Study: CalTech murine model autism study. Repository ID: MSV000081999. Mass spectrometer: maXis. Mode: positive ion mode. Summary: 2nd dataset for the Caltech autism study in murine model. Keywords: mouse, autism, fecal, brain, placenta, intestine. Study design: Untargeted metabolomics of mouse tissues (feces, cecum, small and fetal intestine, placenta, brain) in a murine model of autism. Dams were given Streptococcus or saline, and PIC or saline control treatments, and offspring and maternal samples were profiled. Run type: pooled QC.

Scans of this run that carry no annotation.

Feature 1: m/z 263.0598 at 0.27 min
122.072 45
139.115 11
143.014 26
144.014 22
146.031 12
158.996 18
159.082 17
161.029 100
161.095 11
162.027 17
173.023 13
173.040 11
175.010 15
188.091 13
189.113 12
197.009 14
198.098 11
201.076 13
203.042 84
227.023 12
245.095 12
261.131 15

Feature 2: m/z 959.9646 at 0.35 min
132.098 5
175.035 8
265.945 7
306.947 5
370.040 6
403.923 5
422.163 5
461.928 5
473.960 5
492.883 6
499.086 7
572.983 6
628.529 8
635.097 5
654.036 6
674.938 6
727.920 7
729.085 5
747.233 5
846.011 7
957.991 14
959.961 100

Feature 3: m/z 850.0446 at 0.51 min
175.993 8
182.966 5
243.937 6
266.932 5
289.006 5
391.913 5
450.468 7
456.954 7
473.001 7
474.966 8
506.405 8
523.958 5
532.096 5
563.983 12
675.966 7
708.535 5
792.867 5
807.575 5
807.998 100
809.013 9
809.998 5
811.009 5

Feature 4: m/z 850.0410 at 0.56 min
149.954 8
177.985 9
245.927 6
299.929 8
320.933 7
330.044 7
355.958 6
539.137 9
543.952 11
563.975 7
587.931 10
659.667 6
675.974 7
676.015 7
729.705 7
740.551 6
754.247 11
788.361 10
808.004 100
808.997 22
848.049 6
850.050 34

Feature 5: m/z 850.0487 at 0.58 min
128.998 10
223.935 8
227.921 8
271.936 7
307.971 7
319.934 7
339.941 12
429.924 7
441.001 7
452.940 8
513.983 7
543.963 7
556.990 7
563.963 13
583.992 7
655.971 7
663.735 9
675.980 25
677.965 7
808.009 100
809.022 19
850.052 36

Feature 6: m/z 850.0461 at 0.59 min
107.979 7
149.943 6
153.987 6
202.973 6
253.026 6
319.925 12
327.987 7
410.501 6
451.941 9
468.196 11
469.969 9
524.958 5
594.850 6
598.305 6
675.965 14
676.020 8
696.813 8
715.456 7
717.861 6
807.998 100
808.911 8
808.995 21

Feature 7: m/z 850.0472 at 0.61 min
138.051 9
155.982 7
227.923 8
230.292 6
245.937 16
254.971 11
299.920 12
322.928 8
328.966 14
338.926 8
348.947 9
431.940 11
563.981 6
648.999 13
653.976 8
664.366 10
668.548 7
675.980 20
806.972 9
807.889 8
808.006 100
809.011 24

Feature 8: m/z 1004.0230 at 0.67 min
84.070 11
85.083 6
486.907 11
493.384 17
508.773 9
523.788 6
524.341 9
526.007 6
641.633 5
729.780 6
747.860 7
802.287 8
856.815 8
905.729 9
921.915 8
942.265 7
943.873 6
943.992 100
945.001 33
959.064 6
991.554 8

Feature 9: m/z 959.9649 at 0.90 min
159.031 11
278.953 7
282.942 9
344.785 6
425.928 8
503.926 7
535.143 5
568.986 9
589.711 8
713.960 4
724.986 13
726.827 5
753.233 10
766.466 6
824.976 5
925.037 7
935.122 11
957.971 13
959.970 100

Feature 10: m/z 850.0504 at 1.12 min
190.049 7
225.933 8
247.930 8
339.924 8
342.951 8
359.943 7
411.935 7
452.952 7
472.936 12
553.805 8
564.969 7
636.897 9
655.967 8
675.980 10
676.979 16
695.011 12
726.718 9
726.841 9
793.947 8
808.009 100
808.994 28
850.059 31

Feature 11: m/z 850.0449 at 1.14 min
182.965 11
203.108 6
206.970 10
242.923 6
245.937 13
264.922 9
319.926 7
431.935 7
543.957 8
544.855 6
576.897 6
607.922 8
625.458 7
645.865 10
655.968 7
675.975 17
676.013 8
758.679 7
781.401 7
808.004 100
809.015 18
850.052 46

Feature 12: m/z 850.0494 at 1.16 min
83.020 13
167.937 9
245.937 11
246.931 12
339.944 12
440.332 13
464.930 10
527.107 11
543.967 8
560.935 8
632.965 8
655.976 14
675.935 10
675.978 13
691.795 8
695.907 11
702.290 16
787.470 9
807.872 9
808.005 100
809.002 30
850.062 48

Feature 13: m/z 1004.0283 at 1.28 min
210.972 12
460.834 5
558.841 10
581.846 6
636.486 7
667.646 6
705.872 10
770.168 7
801.241 7
814.313 4
846.808 10
857.878 6
870.891 9
916.910 8
922.027 7
943.792 8
943.858 5
943.995 100
944.989 25
945.910 4
949.980 7

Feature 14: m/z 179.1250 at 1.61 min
91.052 14
119.048 100
121.061 11
137.050 17
138.064 14
145.936 9
151.157 12
159.940 12
168.923 15
169.949 10
179.128 61

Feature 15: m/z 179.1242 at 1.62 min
91.054 16
102.950 10
118.922 9
118.967 9
119.049 100
121.064 13
132.959 6
133.980 12
134.994 6
155.975 7
156.936 6
161.966 5
162.031 9
164.983 9
179.122 58

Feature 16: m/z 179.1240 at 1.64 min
79.056 23
91.058 9
118.057 11
119.048 100
132.969 10
150.014 16
157.120 18
157.938 20
157.982 21
164.032 30
168.927 13
169.940 14
175.074 15
176.023 12
179.125 58

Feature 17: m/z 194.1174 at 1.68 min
89.058 23
126.052 11
131.087 9
135.046 28
135.926 10
142.950 10
150.969 10
158.995 11
169.993 8
171.989 31
175.117 10
178.042 9
192.122 16
194.115 100

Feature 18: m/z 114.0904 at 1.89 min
90.946 5
114.091 100

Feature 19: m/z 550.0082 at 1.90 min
115.957 31
121.033 22
127.039 24
133.967 24
145.006 14
153.018 13
204.129 13
213.129 19
256.090 20
318.079 16
335.849 14
338.923 15
399.661 19
443.232 16
486.477 15
493.261 14
525.999 24
526.989 100
527.493 37
539.504 15
547.229 16
548.169 18

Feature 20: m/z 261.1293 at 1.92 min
98.973 9
132.100 27
138.983 9
144.080 9
145.063 6
169.029 10
175.998 8
187.902 8
200.056 16
213.993 10
220.042 15
237.023 8
259.136 9
261.132 100

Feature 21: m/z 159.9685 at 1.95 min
86.095 9
97.968 18
98.974 14
99.039 5
113.960 21
115.981 13
131.083 13
131.975 8
134.994 8
142.004 10
144.080 100
145.087 11

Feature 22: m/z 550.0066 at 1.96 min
89.057 16
113.967 14
115.957 14
127.088 15
157.095 14
223.073 14
248.913 16
322.133 13
337.200 15
357.063 12
395.137 13
396.022 16
451.489 12
475.232 12
475.749 15
512.143 14
526.129 12
526.989 100
527.498 22
531.502 15
537.499 33
538.492 27

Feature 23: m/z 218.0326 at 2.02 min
117.066 60
144.080 100
151.937 57
165.030 81
175.047 90
199.091 45
211.957 57

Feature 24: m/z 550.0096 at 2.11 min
100.989 9
133.968 10
212.036 10
214.123 13
232.086 10
234.960 10
237.093 11
259.935 18
319.978 12
325.029 9
452.046 10
495.531 13
495.882 9
497.228 12
515.485 12
519.527 18
525.993 12
526.989 100
527.491 29
527.990 15
528.490 12
537.003 12

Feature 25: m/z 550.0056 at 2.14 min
95.013 13
115.956 16
116.968 13
128.058 13
133.970 14
156.060 18
233.980 11
257.900 12
288.004 14
341.091 12
432.823 13
443.245 13
451.063 15
451.492 12
525.985 11
526.461 12
526.507 16
526.987 100
527.496 37
530.938 11
538.006 12
538.511 12

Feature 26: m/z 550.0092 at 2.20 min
115.959 13
133.974 19
167.081 8
200.031 11
229.906 9
254.953 8
274.122 9
311.968 8
331.877 8
363.675 9
409.099 9
430.098 11
457.499 11
488.252 9
523.051 8
525.995 16
526.995 100
527.467 10
527.504 10
527.999 9
538.498 16
539.000 12

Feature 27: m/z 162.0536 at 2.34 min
136.952 7
138.045 10
139.982 6
143.103 11
144.047 6
144.945 4
145.009 8
162.055 100

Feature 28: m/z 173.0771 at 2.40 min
74.930 11
102.941 9
118.908 9
128.046 7
128.061 8
129.996 7
131.974 8
132.103 9
132.956 15
146.060 8
149.938 45
149.961 9
150.938 11
151.937 10
155.983 12
156.097 7
157.112 11
173.078 100

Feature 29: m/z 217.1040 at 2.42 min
89.957 9
93.071 10
111.986 9
134.996 11
142.948 14
150.971 24
151.151 8
155.952 4
155.975 20
158.008 6
173.985 17
177.005 10
192.974 15
217.106 100

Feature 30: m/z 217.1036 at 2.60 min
98.973 6
132.956 6
150.951 6
151.935 9
155.972 4
171.097 6
173.983 27
174.961 5
176.029 9
191.970 5
192.968 7
195.010 4
198.086 8
201.145 6
202.139 8
217.105 100

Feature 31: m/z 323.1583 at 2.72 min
119.054 8
123.079 9
136.076 11
164.070 55
180.100 8
181.040 8
182.081 100
189.105 8
191.028 8
192.103 8
197.099 8
200.089 9
201.126 8
223.988 9
227.069 8
245.044 8
252.025 8
260.149 11
278.087 11
282.976 9
300.045 8
318.148 10

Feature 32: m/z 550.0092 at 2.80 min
115.958 33
116.068 15
131.965 13
164.103 15
250.964 13
365.177 12
407.141 12
420.200 13
430.511 13
440.258 16
453.979 17
485.193 13
501.742 15
509.238 15
519.007 17
526.002 24
526.497 12
526.933 14
526.994 100
527.507 49
540.788 17
547.136 13

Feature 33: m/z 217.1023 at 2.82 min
132.968 7
134.994 6
141.091 5
149.989 8
151.933 8
151.970 8
173.974 9
192.993 12
195.016 7
205.059 9
210.983 6
217.105 100

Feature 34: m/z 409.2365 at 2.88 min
86.094 7
95.054 9
110.061 9
120.082 21
125.058 8
129.103 9
178.129 7
217.128 11
233.169 10
237.104 9
245.087 7
245.129 9
247.023 7
264.020 8
273.072 9
337.205 12
339.221 12
340.197 8
344.057 8
366.099 9
407.228 7
409.241 100

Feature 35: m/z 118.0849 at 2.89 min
98.973 4
108.917 10
116.000 8
118.087 100

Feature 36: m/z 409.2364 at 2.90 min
86.096 18
110.071 16
116.984 8
120.080 7
129.103 13
132.102 13
133.098 9
150.970 9
164.081 7
188.049 10
199.006 7
209.101 11
233.163 13
235.114 8
245.130 8
304.162 8
316.173 8
344.800 8
383.185 8
388.899 8
407.324 9
409.236 100

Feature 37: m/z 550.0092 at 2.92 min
115.960 38
130.065 11
133.098 13
133.967 32
213.128 14
247.005 10
285.138 10
332.938 11
342.918 18
367.121 12
376.088 12
409.487 15
426.004 11
431.948 15
455.315 13
461.235 13
496.667 10
509.138 11
526.516 14
526.993 100
527.486 11
527.528 19

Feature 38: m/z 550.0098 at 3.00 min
115.959 39
117.957 13
182.054 14
184.950 12
229.974 19
246.998 15
283.031 17
321.927 15
384.247 16
409.119 12
413.738 18
473.679 21
478.785 18
484.996 17
493.227 12
499.488 19
519.534 14
519.998 12
526.933 13
526.991 100
535.951 17
547.511 16

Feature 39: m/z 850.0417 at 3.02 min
185.944 14
212.908 10
251.109 10
342.181 10
407.132 9
415.243 10
429.951 9
431.954 10
435.237 15
443.168 10
451.942 16
491.957 18
524.971 10
532.262 12
579.188 10
654.823 14
670.431 10
672.257 10
675.981 11
693.999 14
787.893 10
807.999 100

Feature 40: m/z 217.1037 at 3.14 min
120.081 10
135.054 8
142.954 6
158.015 12
159.009 7
167.926 5
169.097 5
173.984 27
175.027 10
176.972 7
178.002 6
182.105 9
186.007 6
192.007 9
192.064 6
192.976 12
192.997 8
194.030 10
196.054 8
199.036 5
201.119 8
217.102 100

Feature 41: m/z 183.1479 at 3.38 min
97.966 6
102.087 9
113.962 9
123.036 5
131.967 6
133.969 9
141.962 25
142.961 6
143.979 7
149.993 5
155.046 7
155.977 10
156.139 85
157.141 18
158.967 5
159.968 36
161.026 5
164.980 6
165.057 8
165.088 6
177.955 7
183.147 100

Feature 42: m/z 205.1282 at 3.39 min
103.022 6
117.008 10
120.979 13
130.066 8
140.105 10
140.962 6
158.977 14
163.022 6
163.115 6
171.997 12
176.992 6
178.114 14
180.040 9
181.121 6
181.974 8
182.083 9
182.992 8
183.026 6
184.075 7
187.111 7
205.129 100

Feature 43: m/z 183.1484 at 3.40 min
86.066 4
97.967 9
113.962 3
123.076 4
141.037 3
141.959 9
154.136 3
156.111 6
156.138 100
157.141 7
158.978 7
159.071 5
159.969 31
160.969 3
165.052 3
181.098 4
183.146 56

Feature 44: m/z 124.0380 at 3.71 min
83.059 8
84.079 5
100.942 9
124.039 100

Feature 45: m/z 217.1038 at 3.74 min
116.998 16
132.946 4
150.940 10
151.931 7
151.969 9
155.977 6
169.992 9
173.984 10
175.027 6
192.987 16
193.129 9
194.994 12
217.103 100

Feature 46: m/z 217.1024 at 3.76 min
98.977 8
110.059 7
117.074 6
150.967 18
159.004 8
185.791 15
217.100 100

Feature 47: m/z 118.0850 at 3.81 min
76.027 11
112.979 8
118.086 100

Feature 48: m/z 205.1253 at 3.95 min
84.959 6
90.037 5
104.019 6
129.975 13
144.994 8
156.990 9
159.006 8
164.110 9
170.005 8
181.979 9
187.111 45
189.081 6
205.125 100

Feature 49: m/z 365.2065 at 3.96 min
138.088 11
145.049 10
148.072 10
150.060 15
164.075 18
166.085 26
175.111 9
176.072 13
177.118 11
190.951 8
194.078 8
238.107 100
239.120 25
256.105 10
291.162 15
316.026 10
319.158 14
324.142 8
329.073 9
337.209 14
355.677 11
363.251 8

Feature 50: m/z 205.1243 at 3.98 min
121.028 7
126.049 12
146.023 9
164.031 21
173.032 12
181.131 11
182.040 22
183.020 6
194.043 28
203.050 19
205.123 100

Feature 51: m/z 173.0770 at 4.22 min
101.062 8
113.938 6
131.929 15
132.003 8
139.024 6
149.940 6
149.956 10
150.008 4
150.943 5
155.975 19
167.010 6
167.950 4
168.030 6
169.946 5
169.988 6
173.077 100

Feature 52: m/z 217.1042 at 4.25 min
82.024 5
115.987 8
126.089 12
139.073 8
150.960 6
152.937 6
155.977 9
163.068 7
173.989 8
180.051 6
204.134 13
212.958 8
215.050 14
217.102 100

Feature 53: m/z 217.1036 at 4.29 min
116.988 8
134.992 6
151.932 5
153.015 5
173.974 6
181.093 3
182.025 6
189.112 4
194.002 5
203.036 5
213.112 6
217.102 100

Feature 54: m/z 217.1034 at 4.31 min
81.034 9
132.955 15
156.978 17
195.032 9
217.102 100

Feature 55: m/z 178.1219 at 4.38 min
119.049 14
125.103 15
134.998 6
143.990 7
149.016 5
156.024 9
158.996 10
159.968 9
164.999 12
173.133 13
178.124 100

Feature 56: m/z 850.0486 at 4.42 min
129.008 12
197.166 10
208.946 10
213.106 14
217.096 9
225.923 9
241.924 10
243.149 10
269.125 9
280.166 10
358.106 11
385.136 10
465.729 10
483.793 11
590.600 11
639.045 10
692.551 12
790.186 11
807.851 10
808.007 100
809.008 22
850.042 22

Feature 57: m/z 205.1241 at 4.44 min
121.030 6
125.968 7
127.094 10
131.960 9
143.996 9
145.104 15
156.035 7
158.080 10
163.112 21
181.122 6
183.023 6
193.068 9
205.123 100

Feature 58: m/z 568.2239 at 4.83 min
146.111 10
374.276 10
391.279 7
393.208 21
411.226 63
412.226 25
413.171 8
413.220 8
413.278 7
429.228 42
430.238 14
447.241 41
448.236 10
465.254 30
509.177 12
527.197 100
528.205 16
543.195 9
544.205 8
545.208 95
546.208 48
547.222 12

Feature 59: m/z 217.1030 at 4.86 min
74.935 9
98.979 9
111.843 10
133.928 6
135.924 8
147.001 20
148.977 7
150.968 6
157.055 9
158.992 10
173.965 6
173.978 6
176.021 14
189.159 5
192.998 5
217.102 100

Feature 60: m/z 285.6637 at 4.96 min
120.008 21
136.046 14
157.015 23
157.105 16
161.064 23
193.097 16
199.145 14
215.118 38
224.126 63
233.128 61
234.132 20
237.133 14
242.136 51
245.137 28
245.920 19
251.094 24
251.138 100
253.190 16
260.146 39
263.155 18
264.181 15
272.156 82

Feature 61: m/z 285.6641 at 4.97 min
157.108 18
159.095 11
164.079 12
200.109 12
206.113 22
215.117 45
224.124 100
225.135 19
233.094 19
233.131 65
242.142 31
251.145 23
254.150 18
260.146 91
263.148 16
265.144 11
269.105 14
269.150 18
271.123 21
272.157 49
274.163 19
275.132 12

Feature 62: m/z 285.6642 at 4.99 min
81.070 14
86.068 10
137.057 9
142.176 10
197.120 13
200.111 13
203.097 14
206.115 27
215.121 35
224.123 100
227.104 10
233.128 48
242.134 15
251.091 11
251.136 33
254.146 14
260.144 27
263.097 13
263.150 14
272.156 67
274.155 19
274.888 10

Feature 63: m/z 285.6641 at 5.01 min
90.978 18
144.075 18
180.094 16
182.092 17
187.099 25
203.101 19
215.118 100
224.122 89
224.151 18
225.135 16
226.114 23
233.088 19
233.131 20
242.135 16
251.140 55
251.796 16
260.146 36
263.143 16
272.118 17
272.159 89
283.116 25
283.158 17
